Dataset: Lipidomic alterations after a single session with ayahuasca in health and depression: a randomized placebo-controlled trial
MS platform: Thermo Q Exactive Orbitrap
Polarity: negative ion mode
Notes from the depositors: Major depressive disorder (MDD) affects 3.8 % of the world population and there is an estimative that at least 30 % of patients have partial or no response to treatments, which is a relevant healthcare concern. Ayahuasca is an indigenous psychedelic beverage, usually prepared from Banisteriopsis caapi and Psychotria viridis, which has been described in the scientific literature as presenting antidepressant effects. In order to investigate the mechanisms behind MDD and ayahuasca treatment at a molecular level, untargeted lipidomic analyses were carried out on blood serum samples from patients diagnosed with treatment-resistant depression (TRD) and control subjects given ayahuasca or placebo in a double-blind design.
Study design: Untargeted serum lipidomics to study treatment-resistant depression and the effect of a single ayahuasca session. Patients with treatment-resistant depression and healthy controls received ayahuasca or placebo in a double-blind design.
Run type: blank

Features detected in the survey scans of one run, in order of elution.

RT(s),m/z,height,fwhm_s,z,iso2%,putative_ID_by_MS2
526,539.3252,8.7e5,46,-,-,
526,466.2751,6.0e5,65,-,-,
527,493.3387,4.7e6,119,-,-,
527,580.3390,7.0e5,4,-,-,
527,517.2654,5.6e5,6,1,-,
530,465.2801,1.2e6,31,1,-,
530,465.5717,4.9e5,8,-,-,
532,407.2822,4.9e5,19,1,-,
535,453.2890,1.1e6,63,-,-,
535,452.2950,4.6e6,72,-,-,
536,494.3416,1.5e6,101,-,-,
536,547.2617,6.2e5,30,1,-,
537,555.3031,2.4e6,98,-,-,
538,405.2862,6.9e6,73,1,-,
538,509.3540,5.1e5,15,-,-,
538,465.3076,2.6e8,73,1,6,C23H45O9-
538,544.2865,9.4e5,63,1,-,
538,483.2638,7.3e5,71,-,-,
538,670.2976,6.8e5,67,-,-,
538,543.2294,6.0e5,33,1,-,
539,603.2511,5.9e5,49,-,-,
539,466.3444,5.1e5,68,-,-,
539,465.5765,5.0e5,7,1,-,
540,601.3089,9.5e5,94,1,23,
540,868.6078,4.8e5,33,-,-,
541,279.9180,6.3e5,4,-,-,
541,557.3002,5.3e5,57,-,-,
542,564.3442,1.6e6,5,1,-,
542,556.3044,1.1e6,93,-,-,
543,469.3115,6.1e5,40,-,-,
543,465.3519,7.5e5,68,1,-,
543,507.4778,5.8e5,17,-,-,
547,465.0336,4.6e5,12,-,-,
548,864.5766,2.6e6,25,-,-,PC 38:6; C46H80NO8P [M+CH3COO]-
548,618.3246,7.4e5,91,-,-,
548,279.9181,7.9e5,4,-,-,C2F6NO4S2-
549,866.5834,5.7e5,21,-,-,
551,865.5800,1.6e6,24,-,-,
552,509.3599,4.9e5,12,-,-,
554,137.0275,4.6e5,33,-,-,
555,585.3314,5.8e5,57,-,-,
555,892.6074,4.8e5,33,-,-,
566,279.9181,5.2e5,3,-,-,
568,473.3846,6.9e5,6,1,-,
570,279.9180,5.0e5,4,-,-,
582,279.9180,7.2e5,5,-,-,
588,146.9660,8.2e6,90,-,-,
589,167.9317,9.8e5,74,-,-,
592,279.9182,9.1e5,3,-,-,
595,549.5255,4.6e5,32,-,-,
597,615.3242,1.0e7,99,-,-,
597,617.3232,2.1e6,93,-,-,
597,669.2964,1.4e6,20,-,-,
597,279.9180,5.8e5,4,-,-,
598,840.5767,4.6e6,22,1,19,
598,667.6000,2.8e6,14,1,14,
599,670.5746,1.1e6,10,1,14,
599,643.5554,7.9e5,12,1,37,
600,866.5921,4.9e5,17,-,-,
605,585.3295,1.4e6,7,1,25,
607,510.3291,2.0e6,59,-,-,
609,485.3067,5.5e5,28,-,-,
611,279.9180,8.3e5,4,-,-,
611,483.3100,1.4e6,29,-,-,
611,511.3311,6.8e5,32,-,-,
612,507.3544,1.8e7,25,1,8,
613,137.0275,4.7e5,28,-,-,
614,501.4165,7.3e5,6,1,-,
615,367.3581,6.7e5,17,1,-,
616,868.6080,1.8e6,37,-,-,PC 38:4; C46H84NO8P [M+CH3COO]-
617,377.0582,8.4e5,93,1,-,
620,317.0370,1.7e6,140,-,-,
621,330.8928,5.9e5,49,-,-,
621,869.6114,1.1e6,34,-,-,
621,288.9092,5.1e5,46,-,-,
623,997.8297,8.2e5,6,1,-,
624,292.8917,1.9e6,41,-,-,
624,286.9121,1.2e6,47,-,-,
624,743.2953,6.4e5,18,-,-,
624,370.8690,6.1e5,37,-,-,
624,187.0099,6.1e5,46,-,-,
624,741.2975,1.2e6,13,-,-,
624,396.9309,1.1e6,46,-,-,
624,173.9575,9.4e5,44,-,-,
624,591.5726,9.3e5,14,-,-,
624,406.2891,8.7e5,39,-,-,
624,941.8071,6.4e5,8,-,-,
624,768.3160,5.7e5,20,-,-,
624,968.8232,5.0e5,4,1,-,
624,237.9928,4.7e5,54,-,-,
625,279.9178,1.1e6,2,-,-,
625,412.8958,8.1e5,40,-,-,
626,965.8511,1.2e6,7,1,-,
626,233.9243,9.4e5,43,-,-,
626,765.2876,7.1e5,24,-,-,
626,465.3423,6.0e5,6,-,-,
626,769.3166,4.5e5,11,-,-,
626,942.8092,4.5e5,6,-,-,
627,314.9280,2.0e6,46,-,-,
627,254.9488,1.8e6,43,-,-,
627,615.2706,8.4e5,18,1,-,
627,661.3477,4.8e5,16,-,-,
627,603.2517,4.8e5,18,-,-,
627,474.8542,4.7e5,32,-,-,
628,451.2921,7.6e6,39,-,-,
628,742.2987,6.3e5,19,-,-,
628,592.5756,5.9e5,14,-,-,
628,318.9956,5.5e5,52,-,-,
628,445.2580,4.6e5,15,-,-,
629,172.9579,8.2e6,51,-,-,
629,232.9247,6.2e6,44,-,-,
629,524.3336,3.5e6,27,-,-,
629,310.9023,1.8e6,41,-,-,
629,516.3015,1.6e6,26,1,-,
629,673.3489,9.8e5,21,-,-,
629,592.3206,9.8e5,27,-,-,
629,270.9262,9.6e5,47,-,-,
629,801.2645,8.7e5,13,1,71,
629,434.8615,7.2e5,40,-,-,
629,228.0404,6.8e5,65,-,-,
629,174.9547,6.8e5,33,-,-,
629,521.2374,5.7e5,33,1,-,
629,483.2637,5.4e5,18,-,-,
629,541.3235,6.1e6,36,-,-,
629,442.2657,4.4e6,48,-,-,
629,202.9875,4.3e6,62,-,-,
629,456.9957,1.9e6,113,-,-,
629,519.2404,1.3e6,30,-,-,
629,525.3301,1.1e6,26,-,-,
629,675.2914,9.0e5,14,1,-,
629,232.9790,8.3e5,54,-,-,
629,414.8869,8.2e5,42,-,-,
629,143.0211,5.8e5,60,-,-,
629,544.2869,5.3e5,36,-,-,
630,284.9907,1.3e6,46,-,-,
630,597.3500,1.0e6,8,1,-,
630,633.3272,8.9e5,13,-,-,
630,561.2876,7.4e5,31,-,-,
630,218.9993,6.1e5,76,-,-,
631,523.3314,8.5e6,31,-,-,
631,657.3715,2.4e6,16,1,20,
631,374.8946,1.5e6,44,-,-,
631,660.3464,9.8e5,13,-,-,
631,210.9318,8.9e5,38,-,-,
631,900.5958,8.1e5,38,-,-,
631,381.3739,6.8e5,16,-,-,
631,392.9055,6.1e5,38,-,-,
631,635.3247,5.1e5,14,-,-,
631,537.3471,1.2e8,26,1,13,
631,540.3216,1.8e7,27,-,-,
631,441.2633,1.6e7,51,-,-,
631,513.3025,1.1e7,18,1,41,
631,154.9474,4.4e6,51,-,-,
631,477.3258,3.8e6,26,1,33,
631,127.0013,2.7e6,49,-,-,
631,591.3183,2.6e6,26,-,-,
631,542.3194,2.2e6,23,1,-,
631,543.2849,1.3e6,43,-,-,
631,137.0275,7.5e5,23,-,-,
631,547.3128,6.2e5,17,-,-,
631,643.3557,4.7e5,29,-,-,
632,208.9347,2.0e6,49,-,-,
632,300.0096,1.2e6,112,-,-,
632,593.3187,5.8e5,8,-,-,
632,238.9896,5.5e5,36,-,-,
632,733.5664,5.3e5,8,-,-,
632,762.5998,4.8e5,11,-,-,
632,634.3288,4.5e5,13,-,-,
633,443.2598,5.8e6,54,-,-,
633,336.9645,6.3e5,35,-,-,
633,217.0139,5.5e5,21,-,-,
633,216.9943,4.9e5,95,-,-,
633,452.2950,2.3e6,42,-,-,
633,468.3089,1.7e6,41,1,-,
633,418.9133,5.4e5,46,-,-,
634,254.9612,1.5e6,49,-,-,
634,366.9935,7.5e5,47,-,-,
634,234.9216,6.4e5,45,-,-,
634,520.2421,4.8e5,36,-,-,
635,279.9181,1.3e6,4,-,-,
635,155.9470,6.2e5,31,-,-,
635,292.9462,6.1e5,39,-,-,
635,535.3862,5.4e5,30,-,-,
635,390.9141,4.9e5,44,-,-,
636,818.5926,3.2e6,35,-,-,
636,142.0202,2.9e6,112,-,-,
636,141.0227,5.4e5,96,-,-,
636,820.5989,5.2e5,21,-,-,
636,390.3127,1.3e6,92,-,-,
636,358.9462,5.3e5,43,-,-,
636,476.9845,5.1e5,46,-,-,
637,566.3804,1.2e6,26,-,-,
637,400.9988,8.2e5,55,-,-,
637,453.2892,5.7e5,36,-,-,
637,568.3534,5.1e5,22,-,-,
638,444.2625,1.7e6,46,-,-,
638,353.0137,7.9e5,135,-,-,
638,543.2304,4.6e5,41,-,-,
639,690.3654,8.1e5,26,-,-,
639,838.3284,4.9e5,18,-,-,
639,236.9924,2.7e6,54,-,-,
639,352.9292,2.2e6,56,-,-,
639,451.4521,6.2e5,14,-,-,
640,605.4801,2.3e6,6,1,-,
640,611.3654,8.0e5,20,-,-,
640,216.9922,6.6e5,113,-,-,
640,581.4348,5.5e5,5,-,-,
641,299.0063,1.3e7,137,-,-,
641,687.3641,1.2e7,20,1,29,
641,389.3095,5.4e6,97,-,-,
641,690.3383,4.7e6,17,1,34,
641,663.3198,4.2e6,17,1,61,
641,627.3426,3.5e6,20,1,34,
641,519.2793,2.9e6,51,1,-,
641,565.3784,2.6e6,28,-,-,
641,741.3359,1.8e6,12,1,29,
641,747.3311,1.7e6,23,1,31,
641,723.2865,9.2e5,16,1,66,
641,137.0274,7.4e5,4,-,-,
641,465.4677,7.3e5,14,-,-,
641,250.9816,6.5e5,51,-,-,
641,670.5747,6.5e5,10,-,-,
641,229.0381,5.6e5,138,-,-,
641,375.9959,5.3e5,68,-,-,
641,819.5959,1.6e6,39,-,-,
641,352.9489,5.2e5,41,-,-,
641,416.9759,4.5e5,25,-,-,
642,633.6193,1.1e6,11,1,-,
643,219.0070,1.1e6,88,-,-,
643,509.3599,6.0e5,10,-,-,
643,448.9970,4.9e5,39,-,-,
645,217.0392,9.3e5,92,-,-,
645,336.9099,7.3e5,38,-,-,
646,239.0597,7.9e5,65,-,-,
646,395.3897,7.6e5,8,1,-,
646,551.3632,5.6e5,23,-,-,
646,141.0112,5.0e5,31,-,-,
646,374.9923,4.0e6,96,-,-,
646,220.9960,1.8e6,95,-,-,
646,434.9322,9.6e5,48,-,-,
647,215.0051,2.5e6,61,-,-,
647,217.0137,5.5e5,26,-,-,
647,875.3024,5.5e5,18,-,-,
647,356.9751,4.8e5,57,-,-,
647,360.9769,4.7e5,46,-,-,
648,137.0276,8.9e5,34,-,-,
648,516.9355,4.7e5,35,-,-,
648,837.3267,7.0e5,18,-,-,
648,873.3035,4.6e5,16,-,-,
649,380.0329,4.8e5,104,-,-,
649,610.3884,4.6e5,21,-,-,
650,223.0201,3.6e6,97,-,-,
651,627.5210,7.3e5,4,1,-,
651,381.0094,5.0e6,116,-,-,
652,409.4053,6.1e5,11,-,-,
652,623.5740,5.1e5,4,-,-,
653,299.0809,2.1e6,124,-,-,
653,493.4994,7.7e5,11,-,-,
653,279.9181,6.8e5,11,-,-,
654,305.0234,2.8e6,104,-,-,
654,274.9719,1.3e6,51,-,-,
654,507.5145,7.5e5,11,-,-,
654,676.6700,6.8e5,9,-,-,
654,217.0140,5.1e5,26,-,-,
656,675.6664,9.6e5,11,-,-,
656,538.9988,7.8e5,71,-,-,
656,382.0128,6.5e5,86,-,-,
656,529.4626,7.0e5,5,1,-,
658,136.9912,1.0e6,106,-,-,
658,655.5523,6.6e5,6,1,-,
659,609.3865,9.7e5,19,-,-,
660,651.6055,1.2e6,7,1,-,C40H79N2O4-
660,654.5795,6.0e5,4,-,-,
660,437.4368,4.6e5,13,-,-,
661,423.4210,8.0e5,8,-,-,
661,949.8556,6.0e5,9,-,-,
661,717.7136,8.3e5,10,-,-,
661,545.0155,5.6e5,33,-,-,
663,387.0263,1.1e6,97,-,-,
663,535.5460,6.4e5,11,-,-,
663,463.0127,1.9e6,100,-,-,
664,913.5573,5.6e5,16,-,-,
666,683.5902,9.6e5,8,-,-,
666,549.5619,7.8e5,10,-,-,
666,379.2527,6.5e5,76,-,-,
666,718.7168,5.1e5,9,-,-,
667,389.2735,1.2e6,5,1,-,
667,749.5532,6.5e5,4,1,-,
668,773.5980,6.3e5,5,-,-,
668,198.0523,7.7e5,83,-,-,
668,1041.5293,6.8e5,11,-,-,
668,839.5751,4.8e5,14,-,-,
669,759.7606,6.9e5,9,1,-,
670,856.5618,2.9e6,17,1,39,
670,1003.5538,4.8e5,17,1,58,
670,701.5946,4.8e5,18,1,-,
671,853.5910,1.2e7,14,1,34,
671,124.9914,5.8e6,41,-,-,
671,829.5467,5.1e6,16,1,60,
671,793.5670,1.7e6,14,1,29,
671,907.5628,1.1e6,16,1,-,
671,935.5946,9.8e5,12,1,32,
671,986.5993,6.5e5,18,-,-,
671,1042.5298,5.1e5,12,-,-,
671,1039.5291,7.1e5,15,1,-,
671,979.5603,5.4e5,16,1,79,
672,577.5932,6.6e5,9,-,-,
673,801.8076,5.5e5,9,1,-,
676,925.6308,5.2e6,15,-,-,
676,279.9181,1.0e6,4,-,-,
676,985.5982,9.8e5,15,-,-,
676,904.5862,8.7e5,15,-,-,
676,591.6087,6.9e5,9,1,-,
676,987.5993,5.5e5,13,-,-,
676,867.6066,5.4e5,20,-,-,
676,799.5536,4.9e5,19,-,-,
676,961.5524,4.9e5,17,-,-,
676,762.6001,1.2e6,22,-,-,
676,895.6383,7.6e5,14,-,-,
677,199.0456,4.8e5,97,-,-,
678,197.0488,1.2e7,134,-,-,
678,715.5857,1.7e6,14,-,-,
678,137.0276,8.9e5,68,-,-,
678,619.6399,5.5e5,8,-,-,
678,761.5982,2.1e6,22,-,-,
678,896.6406,5.6e5,12,1,-,
679,751.5692,8.9e6,17,1,54,
679,962.5550,4.6e5,7,1,-,
680,775.6135,6.5e7,19,1,26,
680,778.5880,1.5e7,20,1,27,
680,926.6330,3.8e6,15,1,-,
680,901.5864,2.0e6,14,1,69,
680,803.6449,1.9e6,18,-,-,
680,829.5853,1.9e6,13,1,24,
680,928.5992,1.6e6,14,1,51,
680,865.6071,1.3e6,13,1,-,
680,857.6155,8.8e5,12,1,32,
680,979.6041,7.2e5,9,1,-,
680,763.6008,6.2e5,16,-,-,
680,633.6558,6.0e5,9,-,-,
680,841.5895,5.3e5,20,-,-,
680,849.6323,5.1e5,9,-,-,
681,716.5879,9.6e5,16,-,-,
682,804.6474,1.0e6,19,-,-,
685,661.6872,4.8e5,7,1,-,
686,699.6154,4.7e5,21,-,-,
690,198.0482,5.7e5,114,-,-,
691,279.9181,1.3e6,6,-,-,
691,421.2996,9.1e5,106,-,-,
693,129.0922,6.7e5,184,-,-,
696,337.2362,1.2e6,130,-,-,
696,393.2679,7.6e5,90,-,-,
699,459.2605,4.6e5,40,-,-,
703,143.0713,7.2e5,126,-,-,
704,431.2288,5.5e5,106,-,-,
706,253.2174,5.0e5,66,-,-,
707,143.1077,1.9e6,470,-,-,C8H15O2-
709,155.0714,7.3e5,112,-,-,
709,387.2028,5.5e5,96,-,-,
709,421.2029,5.6e5,103,-,-,
709,325.2385,4.5e5,63,-,-,
710,423.3846,6.2e5,75,-,-,
710,375.2028,5.4e5,76,-,-,
710,185.1184,5.3e5,98,-,-,
711,417.2125,9.6e5,110,-,-,
711,178.1238,5.7e5,82,-,-,
712,213.1497,1.6e6,104,-,-,
712,365.2672,1.6e6,133,-,-,
712,403.1973,4.8e5,101,-,-,
713,169.0870,5.1e5,92,-,-,
714,359.1715,6.4e5,106,-,-,
714,283.2644,1.8e7,123,-,-,
714,339.2904,1.1e6,99,-,-,
714,273.1346,8.9e5,124,-,-,
714,659.5506,8.0e5,117,-,-,
714,315.1452,6.9e5,130,-,-,
714,373.1869,6.8e5,101,-,-,
714,113.0609,5.1e5,109,-,-,
714,331.1764,5.1e5,102,-,-,
714,228.2050,4.6e5,90,-,-,
715,255.2331,1.5e7,123,1,-,
715,199.1704,1.9e6,123,-,-,C12H23O2-
715,269.2124,8.6e5,96,-,-,C16H29O3-
715,297.2800,6.2e5,82,-,-,
715,271.1190,6.0e5,124,-,-,
715,327.2541,5.7e5,103,-,-,
715,242.1763,5.1e5,118,-,-,
715,301.1658,4.8e5,94,-,-,
716,201.1133,7.6e5,117,-,-,C10H17O4-
716,329.1608,7.3e5,92,1,-,
716,401.2184,5.5e5,77,-,-,
716,415.2341,5.4e5,78,-,-,
717,275.1503,5.4e5,96,-,-,
717,241.2174,2.5e6,121,1,-,C15H29O2-
717,361.1872,4.8e5,80,-,-,
718,357.1921,5.5e5,95,-,-,
718,227.1654,5.0e5,97,-,-,
718,345.2284,5.0e5,72,-,-,
718,445.2443,4.7e5,86,-,-,
719,243.1238,7.2e5,113,-,-,
